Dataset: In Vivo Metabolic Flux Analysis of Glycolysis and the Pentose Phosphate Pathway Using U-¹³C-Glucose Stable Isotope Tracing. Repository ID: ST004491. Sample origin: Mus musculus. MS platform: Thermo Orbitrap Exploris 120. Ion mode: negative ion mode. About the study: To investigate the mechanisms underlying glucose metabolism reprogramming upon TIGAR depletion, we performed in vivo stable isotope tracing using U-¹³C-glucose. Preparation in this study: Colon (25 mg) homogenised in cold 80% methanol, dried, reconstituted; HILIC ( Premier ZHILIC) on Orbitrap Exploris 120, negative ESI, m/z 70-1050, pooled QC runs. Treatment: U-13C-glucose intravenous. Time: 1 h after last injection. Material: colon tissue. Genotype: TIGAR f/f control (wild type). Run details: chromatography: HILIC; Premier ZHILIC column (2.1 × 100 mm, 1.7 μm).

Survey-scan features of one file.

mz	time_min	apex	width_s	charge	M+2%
990.0739	3.91	2.7e5	2	-	-
731.0122	3.91	1.3e6	7	-	-
79.5605	3.91	7.0e5	1	-	-
908.0710	3.91	4.1e5	1	-	-
362.9818	3.91	4.1e5	7	-	-
568.0094	3.91	3.2e5	1	-	-
76.2559	3.91	3.1e5	1	-	-
455.0135	3.91	6.8e5	5	-	-
895.0182	3.91	4.6e5	7	-	-
986.0118	3.91	4.3e5	1	-	-
526.9875	3.92	4.9e5	5	-	-
120.0316	3.92	2.7e5	2	-	-
1043.5520	3.92	8.2e5	4	2	-
701.0226	3.92	7.7e5	4	-	-
509.0217	3.92	5.8e5	9	-	-
88.6722	3.92	4.1e5	4	-	-
740.0026	3.92	3.9e5	2	-	-
920.0456	3.93	1.2e6	3	2	-
619.0194	3.93	1.1e6	5	-	-
537.0167	3.93	1.0e6	4	-	-
70.4491	3.93	9.4e5	2	-	-
783.0258	3.93	5.8e5	5	-	-
96.7569	3.93	4.7e5	2	-	-
552.0500	3.93	4.3e5	4	-	-
137.7590	3.93	4.1e5	3	-	-
976.2272	3.93	2.9e5	4	-	-
961.5483	3.93	1.3e6	2	-	-
97.6723	3.93	8.9e5	4	-	-
891.0251	3.93	7.8e5	2	-	-
106.7838	3.93	5.8e5	4	-	-
690.9938	3.93	5.8e5	5	-	-
973.5289	3.93	5.3e5	5	-	-
345.0154	3.93	4.6e5	8	-	-
76.2561	3.93	4.1e5	2	-	-
117.2580	3.93	3.2e5	3	-	-
127.0013	3.94	1.1e6	3	-	-
973.0275	3.94	9.7e5	3	-	-
291.0074	3.94	9.4e5	6	-	-
158.9391	3.94	5.1e5	2	-	-
608.9909	3.94	4.7e5	5	-	-
